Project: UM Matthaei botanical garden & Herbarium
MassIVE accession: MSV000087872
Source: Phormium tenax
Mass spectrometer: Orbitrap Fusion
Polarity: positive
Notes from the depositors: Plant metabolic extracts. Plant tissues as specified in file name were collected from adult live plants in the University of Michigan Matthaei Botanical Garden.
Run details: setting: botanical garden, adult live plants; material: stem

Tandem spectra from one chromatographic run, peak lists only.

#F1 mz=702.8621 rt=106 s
90.9769(113)
158.9638(181)
226.9509(1000)
294.9384(51)
362.9255(164)
430.9128(46)

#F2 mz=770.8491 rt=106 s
158.9638(138)
226.9509(1000)
294.9382(75)
362.9254(385)
430.9129(239)
498.9001(39)

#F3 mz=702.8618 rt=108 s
90.9770(94)
158.9638(164)
226.9509(1000)
294.9377(60)
362.9253(199)
430.9123(57)

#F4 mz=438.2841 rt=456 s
140.0340(1000)
438.2847(105)

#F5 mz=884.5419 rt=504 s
474.2011(34)
533.2167(158)
534.2249(79)
545.2169(295)
547.2328(192)
548.2357(82)
562.2565(68)
574.2175(45)
605.2387(323)
606.2449(275)
607.2529(158)
608.2570(145)
852.5156(67)
884.5413(1000)
